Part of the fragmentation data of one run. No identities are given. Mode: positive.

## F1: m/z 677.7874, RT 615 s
87.0437 <1.0>
99.0809 <1.1>
117.0900 <1.6>
123.0407 <2.4>
137.0569 <1.5>
175.1312 <1.5>
181.0829 <1.0>
193.0810 <1.4>
195.0961 <1.2>
197.0768 <1.6>
209.0768 <1.6>
223.0922 <1.0>
233.1735 <1.1>
237.1086 <1.3>
253.1016 <1.0>
255.1184 <1.7>
271.1134 <1.0>
329.1547 <1.6>
341.1549 <1.1>
343.1693 <1.0>
366.2226 <1.0>
387.1926 <1.2>
389.2460 <1.8>
403.1914 <1.1>
409.2611 <1.0>
424.2723 <1.3>
447.2912 <1.9>
467.3036 <1.0>
505.3345 <1.1>
621.4169 <1.2>
674.9293 <2.6>
675.1815 <3.0>
675.3658 <1.0>
675.4332 <3.0>
675.6815 <1.4>
677.7846 <100.0>

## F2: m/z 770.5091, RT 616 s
115.0740 <0.9>
117.0909 <1.6>
123.0415 <2.9>
133.0849 <0.9>
137.0554 <0.9>
175.1314 <1.1>
177.1109 <0.9>
179.0658 <1.2>
181.0826 <1.4>
193.0816 <0.8>
195.0988 <1.4>
197.0789 <1.6>
209.0774 <1.3>
211.0915 <1.1>
221.1102 <0.9>
223.0915 <1.3>
235.1357 <0.8>
237.1089 <1.6>
251.1239 <0.8>
255.1189 <1.2>
267.1182 <1.0>
329.1541 <1.9>
351.1764 <0.8>
383.2054 <0.8>
385.1745 <0.8>
387.1979 <1.0>
389.2415 <1.1>
395.2013 <0.8>
403.1888 <0.9>
447.2834 <1.3>
483.2996 <1.0>
505.3288 <0.9>
563.3638 <0.9>
621.3989 <0.8>
767.3524 <1.1>
770.5090 <100.0>

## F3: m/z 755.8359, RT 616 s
89.0586 <0.8>
117.0908 <0.9>
123.0412 <3.4>
133.0867 <1.5>
137.0558 <1.4>
157.1208 <0.9>
175.1328 <0.8>
177.1123 <0.8>
181.0828 <2.2>
193.0816 <1.4>
195.0977 <0.9>
197.0760 <2.4>
209.0777 <1.1>
211.0924 <1.1>
221.1107 <1.0>
223.0912 <0.8>
237.1051 <1.1>
251.1204 <0.9>
255.1205 <1.1>
267.1199 <0.9>
269.1324 <0.8>
329.1523 <1.2>
341.1526 <0.8>
363.1772 <0.7>
385.1739 <0.8>
397.1827 <1.1>
403.1976 <0.8>
439.2268 <0.9>
446.2804 <0.7>
447.2870 <0.8>
482.3102 <0.9>
651.4194 <0.9>
679.4474 <0.8>
753.3793 <1.0>
753.4870 <0.9>
755.8331 <100.0>

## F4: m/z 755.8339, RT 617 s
89.0587 <1.3>
115.0760 <0.9>
117.0892 <1.2>
123.0407 <2.9>
133.0848 <1.6>
137.0561 <1.3>
157.1213 <0.7>
175.1317 <0.7>
177.0855 <0.8>
177.1123 <0.7>
181.0834 <1.6>
193.0823 <1.2>
195.0969 <0.9>
197.0747 <1.2>
209.0768 <1.1>
211.0951 <0.9>
237.1069 <1.2>
251.1238 <1.0>
253.1016 <0.7>
255.1183 <1.5>
267.1175 <0.9>
269.1339 <0.7>
271.1168 <1.0>
369.1819 <0.8>
397.1839 <0.7>
405.2373 <0.7>
424.2661 <0.8>
425.2613 <1.3>
433.2800 <0.7>
439.2277 <0.8>
447.2836 <0.7>
461.2871 <0.8>
570.8621 <0.7>
737.4922 <0.7>
753.3851 <0.9>
755.8340 <100.0>

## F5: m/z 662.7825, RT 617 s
108.0850 <2.1>
117.0907 <3.1>
123.0407 <7.6>
123.0801 <2.1>
137.0564 <5.3>
139.0749 <2.0>
157.1219 <2.1>
175.1317 <2.9>
181.0812 <3.3>
183.0584 <2.5>
193.0835 <3.4>
195.0961 <3.4>
197.0775 <5.3>
209.0770 <4.0>
211.0945 <2.3>
221.1151 <2.3>
223.0941 <2.8>
237.1056 <3.7>
251.1241 <2.6>
255.1185 <4.8>
267.1216 <3.4>
271.1145 <3.3>
313.1595 <3.8>
329.1537 <5.1>
375.2355 <2.5>
403.1862 <2.0>
431.2739 <2.9>
447.2889 <3.1>
551.3260 <2.5>
563.3734 <2.2>
659.5013 <2.5>
659.5497 <2.7>
662.7753 <100.0>

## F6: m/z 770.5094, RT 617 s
117.0900 <1.3>
123.0405 <3.8>
133.0851 <1.1>
137.0554 <1.3>
157.1219 <1.1>
181.0820 <1.5>
193.0820 <1.2>
195.1011 <1.1>
197.0777 <1.7>
209.0766 <1.6>
211.0917 <1.4>
223.0930 <1.5>
237.1093 <1.2>
251.1237 <1.6>
253.1039 <1.4>
255.1181 <1.0>
267.1183 <1.2>
271.1156 <1.0>
283.1169 <1.0>
295.1485 <0.9>
313.1964 <0.9>
329.1563 <1.1>
341.1538 <0.9>
349.1861 <1.2>
351.1762 <1.0>
385.1814 <1.3>
387.1965 <1.4>
389.2471 <1.3>
403.1912 <1.1>
409.2636 <1.1>
418.2489 <1.0>
447.2884 <1.2>
563.3621 <1.0>
737.4897 <1.1>
755.4812 <1.3>
770.5087 <100.0>

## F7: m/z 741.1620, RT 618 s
89.0593 <0.9>
115.0757 <1.0>
117.0911 <1.4>
123.0410 <3.1>
133.0834 <0.9>
137.0569 <1.7>
157.1199 <1.1>
175.1299 <1.1>
181.0801 <1.2>
193.0825 <0.8>
195.0981 <1.0>
197.0804 <1.3>
209.0760 <1.7>
211.0914 <1.1>
235.1286 <0.9>
237.1086 <1.4>
251.1238 <1.2>
253.1036 <1.3>
255.1180 <1.6>
267.1178 <1.2>
295.1501 <1.0>
329.1560 <1.3>
341.1524 <0.8>
380.2413 <0.8>
381.1849 <1.0>
385.1810 <0.9>
403.1914 <1.1>
439.2270 <0.8>
447.2865 <0.9>
505.3279 <1.0>
607.3831 <0.8>
621.4068 <0.9>
692.1255 <0.9>
725.4615 <0.9>
739.3800 <1.0>
741.1589 <100.0>

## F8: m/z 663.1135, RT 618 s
108.0843 <1.4>
117.0922 <1.5>
123.0408 <4.9>
137.0564 <2.2>
175.1327 <1.6>
181.0824 <2.1>
183.0604 <1.4>
193.0813 <3.0>
195.0971 <2.0>
197.0776 <3.2>
209.0779 <1.7>
211.0909 <2.1>
223.0935 <1.7>
237.1086 <2.0>
255.1175 <1.8>
267.1188 <1.6>
271.1144 <1.4>
311.1456 <1.2>
329.1560 <3.1>
341.1584 <1.4>
345.1535 <1.7>
357.1477 <1.5>
369.1856 <1.4>
375.2339 <1.4>
389.2470 <1.7>
402.2569 <1.6>
431.2764 <1.7>
447.2887 <1.3>
467.3075 <1.4>
495.2642 <1.6>
505.3277 <1.7>
563.3678 <1.7>
607.3908 <1.6>
661.3328 <1.3>
661.5404 <1.5>
663.1104 <100.0>

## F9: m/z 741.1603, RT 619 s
99.0798 <0.9>
117.0894 <1.6>
123.0421 <1.9>
133.0836 <0.9>
137.0573 <0.9>
157.1210 <0.9>
175.1297 <1.1>
181.0825 <2.0>
193.0827 <0.8>
195.0965 <1.3>
197.0767 <1.6>
209.0760 <1.2>
211.0937 <1.2>
223.0924 <1.3>
235.1290 <0.9>
237.1081 <1.0>
251.1237 <1.3>
255.1179 <1.0>
295.1506 <0.8>
325.1573 <0.9>
329.1577 <1.2>
381.1873 <0.8>
383.2047 <0.8>
389.2541 <0.7>
405.2487 <0.7>
424.7764 <0.7>
425.2122 <1.0>
432.2657 <0.7>
437.2138 <1.0>
438.2882 <0.7>
497.3140 <0.7>
519.3271 <1.0>
737.4907 <1.0>
739.3683 <1.3>
739.6440 <0.8>
741.1592 <100.0>

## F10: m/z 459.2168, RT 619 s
95.0457 <18.9>
121.0614 <27.1>
121.0987 <12.9>
123.0407 <100.0>
125.0184 <15.7>
137.0572 <52.6>
139.0732 <23.6>
153.0894 <11.5>
177.0892 <12.0>
179.0652 <17.9>
179.1008 <18.7>
181.0826 <41.3>
183.0607 <42.4>
193.0827 <40.8>
195.0969 <29.7>
197.0772 <87.0>
209.0791 <25.4>
211.0922 <18.7>
223.0953 <14.8>
235.0929 <10.8>
237.1078 <38.5>
238.1143 <12.8>
251.1236 <14.2>
253.1393 <17.6>
255.1187 <70.1>
256.1242 <12.3>
267.1213 <22.1>
268.1264 <10.9>
269.1330 <36.7>
271.1166 <11.7>
277.1404 <10.9>
329.1546 <28.7>
403.3143 <14.3>
457.2379 <26.1>
457.3408 <24.2>
459.2211 <20.1>

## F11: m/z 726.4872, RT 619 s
89.0589 <1.2>
115.0746 <1.5>
117.0904 <1.4>
123.0406 <3.1>
137.0569 <1.3>
175.1315 <1.2>
179.0672 <1.6>
181.0815 <2.2>
183.0605 <1.2>
193.0830 <1.4>
195.0974 <1.7>
197.0770 <2.0>
209.0756 <1.5>
223.0929 <1.6>
235.1283 <1.2>
237.1075 <2.3>
251.1225 <1.5>
253.1017 <1.6>
255.1169 <3.0>
269.1327 <1.2>
295.1499 <1.4>
311.1432 <1.2>
313.1612 <1.5>
329.1564 <1.9>
341.1519 <1.1>
367.1666 <1.4>
369.1876 <1.2>
375.2370 <1.2>
385.1775 <1.6>
391.2249 <1.3>
685.4350 <1.3>
722.9648 <2.9>
723.2133 <1.9>
723.3489 <1.4>
723.4676 <1.8>
726.4834 <100.0>

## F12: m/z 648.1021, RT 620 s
108.0844 <1.5>
117.0894 <2.5>
123.0411 <5.3>
137.0575 <2.3>
163.0719 <1.5>
175.1328 <1.9>
177.0848 <1.5>
179.0677 <1.5>
181.0827 <2.9>
183.0603 <1.6>
193.0813 <1.8>
195.0983 <2.3>
197.0768 <4.9>
209.0763 <1.6>
211.0936 <2.6>
237.1085 <2.1>
255.1179 <2.8>
271.1149 <1.6>
313.1598 <1.9>
329.1552 <6.0>
331.2074 <1.6>
341.1552 <2.0>
343.1679 <1.6>
345.1518 <1.8>
389.2490 <2.2>
409.2589 <1.5>
438.2830 <2.1>
447.2892 <3.9>
505.3275 <2.8>
563.3734 <2.5>
585.5123 <1.7>
621.4155 <1.6>
645.4569 <1.6>
645.5361 <2.2>
646.5386 <1.6>
648.1000 <100.0>

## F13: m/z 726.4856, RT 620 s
89.0593 <1.3>
108.0848 <1.0>
117.0914 <0.9>
123.0415 <2.6>
137.0568 <2.2>
177.0854 <0.9>
181.0809 <2.2>
195.0985 <1.2>
197.0766 <1.8>
209.0762 <1.4>
221.1145 <1.0>
237.1079 <2.2>
253.1035 <1.0>
255.1180 <1.4>
267.1193 <0.9>
283.1140 <1.3>
295.1515 <1.4>
323.1440 <1.0>
329.1541 <1.5>
351.1784 <1.1>
381.1844 <1.2>
385.1824 <1.3>
389.2443 <1.0>
403.1929 <1.1>
421.2200 <1.1>
425.2140 <0.9>
447.2858 <1.2>
497.3149 <1.1>
685.4380 <1.5>
722.9625 <1.4>
723.2147 <1.5>
723.3717 <1.2>
723.4666 <1.2>
726.4840 <100.0>

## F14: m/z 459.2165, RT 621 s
97.0648 <15.3>
121.0623 <21.4>
123.0414 <100.0>
123.0796 <15.4>
137.0571 <47.0>
137.0952 <15.0>
138.0640 <17.1>
139.0738 <13.8>
165.0513 <26.9>
179.0652 <17.1>
179.1030 <26.8>
181.0820 <54.3>
183.0618 <27.9>
193.0834 <42.8>
195.0983 <23.5>
197.0775 <39.8>
209.0778 <24.1>
211.0919 <16.6>
221.1141 <16.6>
223.0921 <25.4>
235.1282 <17.3>
237.1079 <16.6>
251.1212 <15.0>
253.1009 <19.3>
253.1377 <19.1>
255.1203 <57.0>
256.1206 <14.6>
267.1171 <15.5>
269.1338 <29.3>
325.1576 <13.9>
329.1567 <19.2>
403.2775 <15.2>
403.3130 <11.8>
457.2327 <20.3>
457.3176 <16.4>
457.3484 <17.5>

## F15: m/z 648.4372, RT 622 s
117.0908 <1.7>
123.0412 <2.5>
137.0570 <1.3>
175.1314 <1.2>
181.0817 <1.3>
183.0613 <0.9>
193.0818 <0.9>
195.0989 <1.1>
197.0772 <2.0>
209.0784 <0.8>
211.0936 <0.8>
223.0933 <0.8>
255.1169 <1.9>
313.1979 <0.8>
325.1604 <0.8>
329.1545 <3.1>
331.2029 <0.8>
341.1585 <1.0>
343.1686 <0.8>
345.1484 <1.1>
380.2432 <1.6>
387.1948 <0.7>
389.2478 <1.8>
409.2629 <1.5>
438.2854 <1.6>
438.7905 <0.7>
447.2884 <2.1>
467.3033 <1.0>
467.8089 <0.7>
496.3223 <1.1>
505.3304 <1.6>
554.3652 <0.8>
563.3672 <1.4>
621.4150 <1.7>
645.5342 <1.1>
648.4355 <100.0>

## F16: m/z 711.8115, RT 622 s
108.0857 <1.2>
117.0916 <1.4>
123.0413 <2.2>
133.0854 <1.1>
137.0557 <2.0>
175.1333 <0.9>
177.0878 <0.9>
179.0647 <1.4>
181.0821 <1.6>
193.0835 <1.3>
195.1001 <1.2>
197.0782 <1.9>
209.0764 <2.9>
211.0941 <1.4>
223.0942 <1.2>
237.1076 <2.1>
253.1055 <0.9>
255.1176 <2.4>
295.1528 <0.9>
311.1425 <0.9>
329.1554 <2.2>
341.1573 <0.9>
351.1778 <0.9>
385.1782 <1.3>
387.1956 <0.9>
403.1931 <1.8>
419.2578 <0.9>
427.2328 <0.9>
446.2811 <1.6>
505.3297 <1.4>
533.3416 <1.3>
563.3776 <0.9>
621.4085 <1.3>
679.4527 <0.9>
711.8084 <100.0>

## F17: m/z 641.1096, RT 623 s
117.0911 <57.6>
123.0409 <58.5>
137.0565 <41.4>
175.1299 <28.5>
181.0818 <59.0>
195.0976 <26.8>
197.0783 <24.2>
209.0764 <40.9>
223.0921 <24.4>
237.1093 <24.2>
295.1514 <32.4>
329.1555 <48.6>
341.1549 <28.5>
351.2220 <37.4>
369.1868 <28.6>
371.2351 <25.6>
380.2427 <82.1>
380.7474 <29.2>
389.2485 <97.6>
409.2649 <83.3>
409.7646 <31.5>
438.2831 <100.0>
438.7868 <44.6>
447.2900 <81.5>
448.2961 <24.9>
467.3049 <86.5>
467.8059 <34.5>
496.3299 <58.0>
496.8245 <25.5>
505.3332 <54.4>
506.3307 <24.0>
525.3500 <38.7>
525.8508 <28.2>
563.3701 <31.1>
621.4134 <45.1>
639.5204 <26.0>

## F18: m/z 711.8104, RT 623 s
99.0806 <0.9>
115.0749 <1.2>
117.0894 <1.4>
123.0410 <2.1>
137.0571 <1.3>
157.1202 <1.2>
175.1325 <1.3>
181.0821 <1.4>
183.0624 <0.9>
193.0819 <1.1>
195.0990 <0.9>
197.0772 <1.9>
207.0983 <0.8>
209.0777 <1.9>
211.0925 <0.8>
235.1288 <1.0>
237.1081 <1.1>
255.1210 <1.5>
267.1170 <1.1>
271.1130 <1.0>
329.1555 <1.3>
385.1759 <0.9>
403.1884 <0.9>
405.2404 <0.9>
409.2671 <0.9>
446.2790 <1.2>
447.2886 <1.1>
505.3294 <1.3>
563.3741 <1.4>
621.4152 <0.8>
679.4554 <0.8>
711.8083 <100.0>

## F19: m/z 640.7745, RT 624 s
117.0897 <46.6>
123.0413 <76.3>
137.0573 <35.2>
175.1317 <46.3>
179.0667 <28.2>
181.0826 <36.7>
186.1239 <34.6>
193.0812 <31.4>
195.0974 <33.8>
197.0776 <50.3>
209.0772 <36.4>
223.0926 <32.0>
237.1083 <29.6>
255.1174 <28.7>
325.1570 <26.4>
329.1544 <39.5>
331.2097 <27.2>
351.2236 <38.2>
371.2346 <44.4>
380.2415 <87.2>
380.7453 <30.0>
389.2472 <84.5>
409.2624 <100.0>
409.7660 <42.6>
438.2842 <96.5>
438.7826 <39.1>
447.2907 <99.0>
467.3032 <95.4>
467.8044 <45.8>
496.3248 <56.1>
496.8294 <38.2>
505.3344 <42.4>
525.3448 <62.4>
525.8501 <29.1>
563.3718 <41.7>
621.4135 <41.9>

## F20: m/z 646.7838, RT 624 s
117.0909 <47.1>
123.0408 <100.0>
137.0571 <51.6>
175.1331 <48.7>
181.0843 <44.1>
193.0825 <35.0>
195.0986 <50.6>
197.0778 <60.3>
209.0773 <55.9>
211.0925 <32.7>
237.1101 <36.7>
253.1010 <32.7>
255.1203 <74.5>
329.1538 <90.9>
341.1556 <40.9>
343.1718 <32.6>
371.2383 <40.4>
380.2409 <69.5>
389.2477 <59.8>
409.2637 <82.2>
409.7651 <42.1>
438.2832 <81.8>
438.7884 <32.4>
447.2899 <92.5>
467.3030 <58.9>
496.3228 <47.2>
505.3363 <82.5>
563.3757 <62.2>
564.3722 <35.1>
621.4117 <65.3>
622.4156 <39.6>
643.5471 <42.5>
644.5222 <43.3>

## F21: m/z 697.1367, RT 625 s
117.0901 <2.4>
123.0415 <4.1>
137.0571 <1.9>
157.1198 <1.4>
175.1316 <1.7>
177.0889 <1.2>
181.0836 <2.1>
193.0838 <1.1>
195.0981 <2.4>
197.0778 <2.4>
209.0788 <2.9>
211.0922 <2.3>
223.0927 <1.4>
233.1728 <1.1>
235.1301 <1.2>
237.1075 <1.5>
255.1189 <2.2>
267.1197 <1.5>
295.1494 <1.3>
311.1418 <1.2>
329.1499 <1.6>
341.1552 <1.2>
351.2180 <1.1>
389.2476 <1.4>
397.1827 <1.3>
409.2645 <1.2>
438.2846 <1.1>
447.2883 <1.5>
482.3108 <1.8>
505.3315 <1.3>
563.3733 <1.6>
648.7701 <1.9>
679.4494 <1.2>
695.3429 <1.4>
695.4088 <1.2>
697.1326 <100.0>

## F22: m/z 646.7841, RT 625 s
117.0907 <26.8>
123.0405 <70.7>
137.0563 <43.3>
175.1314 <28.1>
181.0829 <48.2>
183.0599 <27.9>
193.0822 <24.0>
195.0980 <29.3>
197.0772 <56.3>
209.0759 <28.7>
255.1214 <42.9>
329.1539 <100.0>
341.1540 <32.6>
351.2205 <28.7>
380.2446 <49.9>
385.1794 <26.0>
389.2474 <74.0>
409.2632 <46.7>
409.7705 <31.8>
438.2866 <54.5>
447.2881 <89.6>
467.3034 <50.2>
467.8075 <28.5>
496.3279 <32.1>
505.3325 <47.8>
563.3727 <50.4>
621.4162 <59.7>
643.5287 <29.8>

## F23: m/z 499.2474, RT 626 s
121.0631 <28.1>
123.0410 <100.0>
123.0790 <25.0>
137.0561 <36.9>
163.0724 <19.8>
165.0514 <28.4>
177.0878 <41.8>
179.0683 <40.6>
179.1028 <25.0>
181.0811 <56.0>
183.0603 <31.4>
193.0833 <40.6>
195.0974 <55.4>
197.0780 <47.9>
209.0770 <37.9>
221.1105 <21.7>
223.0932 <30.3>
235.1296 <19.6>
237.1086 <71.8>
239.0861 <18.1>
251.0868 <15.7>
251.1242 <40.4>
253.1038 <33.0>
255.1179 <70.2>
265.1021 <15.5>
267.1193 <25.3>
277.1382 <16.0>
293.1708 <15.1>
295.1503 <28.4>
307.1489 <16.0>
309.1638 <21.3>
325.1605 <16.1>
367.1685 <15.7>
369.1882 <23.2>
497.2636 <36.3>
499.2473 <34.0>

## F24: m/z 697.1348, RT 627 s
117.0913 <1.0>
123.0406 <2.2>
137.0560 <1.1>
179.0680 <0.9>
181.0825 <0.9>
193.0841 <0.8>
195.0979 <0.7>
197.0759 <1.5>
209.0765 <1.5>
211.0921 <0.9>
223.0917 <0.8>
237.1087 <0.9>
251.1212 <0.8>
255.1197 <1.1>
267.1180 <0.8>
295.1512 <0.7>
329.1546 <1.2>
341.1552 <0.9>
351.2207 <0.9>
361.2195 <0.8>
373.2344 <0.7>
380.2420 <0.8>
381.1848 <0.9>
389.2508 <0.9>
403.1891 <0.8>
409.2594 <1.3>
447.2901 <1.4>
453.2855 <1.1>
511.3329 <1.0>
563.3766 <0.8>
621.4129 <1.1>
651.4265 <0.8>
679.4536 <1.0>
695.3421 <0.9>
697.1342 <100.0>

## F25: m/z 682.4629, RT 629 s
123.0410 <6.8>
137.0560 <3.3>
139.0735 <2.0>
175.1328 <2.0>
179.1031 <1.8>
181.0825 <3.8>
183.0640 <1.6>
193.0827 <3.4>
195.0986 <2.9>
197.0766 <4.2>
209.0771 <2.8>
211.0922 <2.1>
235.1286 <2.2>
237.1086 <3.3>
251.1232 <2.2>
253.1020 <2.6>
255.1174 <3.4>
267.1192 <1.5>
285.1296 <1.5>
295.1502 <2.2>
311.1438 <2.2>
321.1303 <1.6>
325.1590 <3.0>
329.1555 <2.9>
335.1796 <1.5>
369.1865 <1.8>
381.1871 <1.8>
402.2592 <1.5>
431.2764 <1.8>
438.2840 <1.5>
447.2889 <2.2>
505.3328 <1.6>
678.9379 <3.0>
679.1917 <2.4>
679.4335 <2.2>
682.4586 <100.0>

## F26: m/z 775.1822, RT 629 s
117.0894 <0.8>
123.0403 <2.5>
133.0848 <0.9>
137.0561 <1.3>
157.1206 <0.8>
177.1108 <0.7>
179.0690 <0.7>
181.0830 <2.6>
193.0813 <1.0>
195.0985 <1.0>
197.0782 <1.6>
209.0775 <1.5>
211.0932 <0.9>
223.0931 <1.0>
237.1081 <0.7>
255.1193 <1.4>
267.1187 <0.8>
311.1439 <0.8>
329.1550 <1.1>
381.1850 <0.9>
385.1827 <0.8>
387.1908 <0.7>
396.2368 <0.7>
399.1959 <0.7>
415.1890 <1.0>
432.2661 <0.7>
483.3005 <0.9>
549.3581 <0.7>
599.3856 <0.7>
621.4084 <0.9>
737.4919 <0.9>
771.6415 <0.7>
773.3810 <0.9>
773.6165 <0.8>
773.6419 <0.9>
775.1815 <100.0>

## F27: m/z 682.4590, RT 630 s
108.0857 <1.8>
117.0912 <1.4>
123.0414 <4.2>
137.0562 <2.3>
163.0724 <1.1>
165.0502 <1.3>
175.1330 <1.3>
179.0663 <1.9>
181.0810 <2.4>
183.0600 <1.1>
193.0816 <1.3>
195.0980 <2.5>
197.0775 <2.8>
209.0779 <2.1>
211.0940 <1.2>
223.0927 <1.3>
237.1107 <1.8>
251.1237 <1.4>
253.1041 <1.2>
255.1206 <2.2>
267.1216 <1.6>
295.1492 <1.1>
311.1458 <1.5>
323.1419 <1.4>
329.1584 <1.5>
341.1554 <1.8>
345.1539 <1.2>
369.1874 <1.3>
389.2471 <1.3>
409.2626 <1.4>
447.2882 <1.6>
489.3171 <1.4>
505.3290 <1.6>
678.9397 <1.9>
679.4515 <2.1>
682.4583 <100.0>

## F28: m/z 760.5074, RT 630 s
89.0597 <0.9>
117.0910 <1.3>
123.0407 <2.3>
137.0541 <1.2>
157.1218 <0.8>
179.0681 <0.8>
181.0831 <1.8>
195.0961 <1.2>
197.0772 <2.0>
209.0782 <1.1>
211.0941 <1.0>
237.1090 <0.9>
251.1243 <1.2>
253.1013 <0.8>
253.1401 <0.8>
255.1183 <2.3>
267.1183 <0.8>
271.1129 <0.8>
313.1615 <0.7>
329.1530 <1.7>
343.1724 <0.9>
369.1847 <0.9>
381.1847 <0.9>
385.1813 <1.3>
387.1941 <0.8>
403.1908 <1.3>
415.1875 <0.8>
431.2813 <0.8>
443.2283 <0.9>
490.3069 <1.0>
548.3454 <0.7>
757.5950 <0.8>
757.6373 <0.8>
758.6199 <1.0>
758.9940 <0.7>
760.5066 <100.0>

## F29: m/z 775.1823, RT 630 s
123.0412 <2.7>
137.0564 <1.5>
175.1338 <1.1>
177.1157 <0.8>
181.0830 <2.3>
193.0810 <1.1>
195.0983 <1.2>
197.0794 <1.7>
209.0755 <0.8>
211.0925 <1.0>
223.0915 <0.7>
237.1071 <1.2>
251.1215 <0.7>
255.1200 <1.4>
269.1320 <0.8>
295.1488 <1.0>
311.1411 <1.0>
313.1918 <0.8>
329.1523 <1.0>
381.1882 <0.8>
385.1812 <0.7>
399.1956 <0.7>
403.1939 <0.8>
415.1866 <0.7>
438.2863 <0.9>
454.2792 <0.8>
457.2019 <0.7>
479.2826 <0.7>
541.3369 <0.8>
563.3680 <1.1>
570.8561 <0.7>
679.4545 <0.9>
737.4960 <0.7>
773.3832 <1.2>
773.6429 <0.9>
775.1819 <100.0>

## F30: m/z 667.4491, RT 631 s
108.0869 <1.3>
123.0404 <5.7>
137.0559 <2.7>
175.1322 <2.0>
181.0832 <2.4>
193.0832 <1.6>
195.0978 <2.2>
197.0771 <2.7>
209.0764 <2.1>
211.0908 <1.4>
221.1133 <1.3>
237.1083 <3.5>
251.1223 <1.9>
255.1185 <3.3>
271.1126 <1.3>
313.1604 <1.4>
325.1631 <1.5>
329.1557 <2.4>
341.1533 <1.8>
369.1901 <2.3>
380.2449 <1.3>
389.2467 <2.6>
409.2629 <2.2>
438.2886 <1.4>
447.2909 <2.8>
467.3009 <1.8>
496.3273 <1.4>
505.3342 <2.1>
563.3741 <1.5>
621.4110 <1.8>
665.3250 <1.7>
665.4448 <1.5>
667.4476 <100.0>

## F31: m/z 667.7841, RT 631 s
117.0915 <1.6>
123.0403 <3.2>
137.0564 <2.9>
175.1319 <1.5>
181.0826 <1.9>
183.0602 <1.0>
193.0819 <1.3>
195.0980 <1.4>
197.0772 <2.3>
211.0904 <1.0>
221.1119 <1.2>
223.0928 <1.4>
235.1284 <1.2>
237.1077 <1.6>
251.1264 <1.1>
253.1048 <1.1>
255.1178 <2.1>
295.1490 <1.8>
325.1608 <1.0>
329.1551 <2.3>
351.1768 <0.9>
380.2445 <1.1>
385.1784 <0.9>
389.2485 <1.9>
409.2673 <1.2>
438.2872 <2.0>
447.2903 <1.9>
467.3099 <1.9>
496.3302 <1.0>
505.3318 <1.6>
563.3704 <1.7>
621.4135 <1.4>
665.3406 <1.1>
667.7830 <100.0>

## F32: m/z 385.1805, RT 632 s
97.0617 <5.9>
109.1002 <8.6>
121.0627 <31.8>
121.0998 <9.9>
122.0671 <9.0>
123.0410 <64.7>
123.0795 <13.7>
125.0194 <16.6>
135.0775 <11.1>
137.0562 <24.2>
138.0648 <16.6>
164.0807 <9.4>
165.0518 <10.4>
177.0868 <9.2>
179.0669 <7.3>
179.1030 <9.8>
181.0819 <31.4>
183.0607 <53.4>
193.0818 <10.9>
195.0975 <26.4>
197.0780 <38.2>
197.1157 <6.9>
209.0780 <10.2>
223.0910 <11.2>
225.0736 <7.3>
235.1265 <6.9>
237.1086 <33.4>
239.0860 <11.8>
251.0854 <8.4>
251.1232 <10.6>
253.1024 <12.3>
255.1169 <100.0>
311.1452 <10.1>
325.1675 <6.4>
383.2049 <13.6>
385.1805 <19.6>

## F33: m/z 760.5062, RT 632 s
87.0450 <0.7>
117.0896 <0.9>
123.0406 <2.3>
133.0853 <0.7>
137.0567 <1.3>
179.0670 <0.7>
181.0842 <0.9>
195.0962 <0.9>
197.0779 <1.6>
209.0778 <0.8>
211.0935 <1.2>
237.1074 <0.8>
253.1394 <0.7>
255.1183 <1.1>
267.1209 <0.8>
325.1623 <0.8>
329.1540 <1.5>
369.1829 <0.8>
374.2262 <0.8>
385.1826 <0.8>
387.1960 <1.0>
397.1892 <0.7>
399.2022 <0.8>
403.1943 <1.3>
413.1778 <1.0>
443.2245 <0.7>
447.2885 <0.7>
455.2191 <0.7>
548.3482 <0.6>
621.4132 <0.7>
679.4534 <0.8>
737.4935 <0.8>
757.3732 <0.9>
757.6254 <0.9>
758.6115 <0.7>
760.5062 <100.0>

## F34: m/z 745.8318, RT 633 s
89.0583 <0.9>
117.0912 <1.7>
123.0415 <2.2>
133.0849 <0.9>
137.0576 <1.0>
175.1318 <1.3>
181.0839 <1.3>
193.0832 <1.1>
195.0975 <1.1>
197.0778 <1.7>
209.0798 <1.2>
221.1172 <0.9>
223.0907 <0.9>
237.1087 <0.7>
251.1226 <0.9>
253.1017 <0.7>
253.1412 <0.8>
255.1198 <1.5>
311.1451 <0.9>
329.1548 <1.6>
369.1860 <1.1>
381.2266 <1.2>
385.1775 <1.7>
397.1813 <1.0>
403.1927 <1.0>
409.2614 <0.9>
410.2549 <0.7>
441.2038 <0.8>
443.2228 <1.2>
447.2888 <0.7>
467.3087 <0.7>
468.2964 <1.1>
737.4948 <0.8>
743.3891 <1.1>
743.6046 <1.7>
745.8314 <100.0>

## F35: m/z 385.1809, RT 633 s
95.0457 <12.0>
95.0864 <9.4>
121.0623 <33.6>
123.0414 <88.6>
123.0801 <12.8>
123.1175 <11.5>
124.0453 <13.2>
125.0226 <15.8>
135.0759 <8.0>
137.0552 <13.2>
138.0641 <13.6>
139.0729 <11.6>
151.0732 <13.0>
163.0716 <8.8>
165.0536 <15.5>
177.0926 <8.9>
179.0665 <19.2>
179.1038 <11.7>
181.0830 <50.3>
183.0616 <67.4>
193.0824 <13.2>
195.0987 <21.2>
197.0793 <19.0>
209.0768 <10.5>
221.1136 <11.5>
225.0709 <13.1>
235.1305 <8.5>
237.1065 <15.4>
253.1026 <17.8>
253.1418 <15.2>
255.1188 <100.0>
256.1231 <15.1>
295.1544 <9.9>
311.1476 <8.5>
383.1985 <22.1>
385.1807 <16.7>

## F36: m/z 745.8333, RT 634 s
123.0419 <2.3>
137.0562 <1.1>
177.0866 <0.7>
179.1052 <0.8>
181.0814 <1.5>
183.0634 <0.9>
193.0838 <1.2>
195.0968 <1.1>
197.0765 <1.7>
209.0770 <1.2>
211.0929 <0.9>
223.0929 <0.9>
237.1088 <1.2>
255.1177 <1.0>
267.1189 <0.9>
269.1330 <1.2>
311.1436 <0.7>
329.1531 <1.3>
367.1728 <0.8>
369.1834 <1.0>
385.1832 <0.8>
387.1962 <0.9>
389.2521 <0.8>
409.2612 <0.9>
410.2542 <0.9>
425.2117 <0.7>
443.2253 <0.8>
447.2852 <0.7>
467.3069 <0.8>
468.2973 <0.9>
497.3142 <0.9>
679.4610 <0.8>
737.4971 <0.8>
739.4731 <0.8>
743.6064 <1.6>
745.8317 <100.0>

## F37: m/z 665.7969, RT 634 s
117.0892 <47.3>
123.0412 <96.5>
137.0574 <47.7>
175.1327 <34.9>
179.0686 <32.1>
181.0826 <53.2>
186.1224 <33.6>
195.0983 <32.6>
197.0760 <57.6>
209.0777 <35.1>
211.0932 <30.3>
237.1104 <34.7>
255.1199 <35.8>
271.1153 <32.7>
313.1981 <41.7>
329.1557 <37.6>
371.2398 <33.1>
380.2438 <48.5>
389.2495 <68.0>
409.2626 <92.0>
409.7682 <55.1>
438.2860 <100.0>
438.7860 <48.7>
447.2887 <96.7>
467.3076 <84.2>
467.8075 <61.3>
496.3282 <50.0>
496.8295 <29.8>
505.3315 <71.4>
525.3464 <33.9>
554.3651 <37.1>
563.3739 <82.4>
621.4144 <90.0>

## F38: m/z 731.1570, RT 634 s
117.0905 <1.2>
123.0397 <2.6>
137.0565 <2.2>
157.1222 <1.0>
177.1133 <0.9>
181.0833 <1.1>
193.0848 <1.2>
195.0970 <1.5>
197.0763 <2.0>
209.0791 <1.5>
211.0919 <0.9>
223.0915 <1.1>
235.1293 <1.4>
237.1067 <1.3>
251.1229 <0.9>
255.1187 <2.2>
271.1107 <1.3>
293.1332 <1.0>
329.1573 <1.7>
365.1889 <1.0>
369.1841 <1.5>
385.1790 <1.5>
388.2385 <0.9>
389.2497 <1.2>
403.1912 <0.9>
415.1875 <1.2>
417.2633 <1.0>
447.2924 <1.1>
460.2979 <1.0>
621.4138 <1.2>
682.4595 <1.3>
727.6086 <1.6>
728.6155 <0.9>
729.3641 <0.9>
729.5962 <1.9>
731.1557 <100.0>

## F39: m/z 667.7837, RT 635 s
117.0901 <0.9>
123.0410 <1.4>
137.0563 <0.8>
175.1315 <0.8>
181.0822 <1.0>
186.1223 <0.6>
195.0973 <0.6>
197.0772 <0.9>
233.1729 <0.6>
235.1287 <0.6>
237.1122 <0.7>
255.1166 <0.5>
313.1961 <0.8>
329.1566 <0.7>
342.2155 <0.6>
351.2225 <0.9>
380.2431 <0.7>
389.2469 <1.7>
409.2625 <1.2>
409.7657 <0.9>
438.2853 <1.8>
438.7841 <0.7>
447.2926 <1.7>
467.3055 <1.5>
496.3253 <1.0>
496.8241 <0.6>
505.3301 <1.5>
525.3463 <0.7>
563.3726 <1.4>
621.4152 <1.3>
667.7829 <100.0>

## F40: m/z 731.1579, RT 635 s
115.0754 <0.8>
117.0903 <1.7>
123.0409 <1.9>
133.0856 <0.7>
137.0556 <1.2>
181.0827 <1.4>
183.0627 <0.8>
193.0837 <1.1>
195.0986 <1.4>
197.0776 <1.4>
209.0771 <1.4>
211.0922 <0.8>
221.1144 <1.0>
233.1720 <0.8>
255.1197 <1.6>
329.1540 <1.8>
341.1535 <0.7>
369.1878 <1.2>
385.1743 <0.7>
389.2499 <0.8>
403.1928 <0.7>
446.2851 <0.9>
447.2883 <1.1>
467.3104 <0.8>
475.3015 <0.9>
505.3336 <0.8>
533.3401 <0.8>
563.3740 <1.0>
591.3829 <0.7>
621.4100 <0.8>
679.4556 <0.7>
727.6119 <1.0>
728.6187 <0.8>
729.3530 <0.8>
729.5956 <1.3>
731.1562 <100.0>

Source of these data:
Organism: Mus musculus
MS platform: maXis
Preparation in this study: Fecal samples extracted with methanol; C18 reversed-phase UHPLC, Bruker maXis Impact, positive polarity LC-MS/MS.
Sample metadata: material: feces; method: C18 RP-UHPLC, positive mode, maXis Impact; extract: methanol
Study: SEED Mouse Fecal
Repository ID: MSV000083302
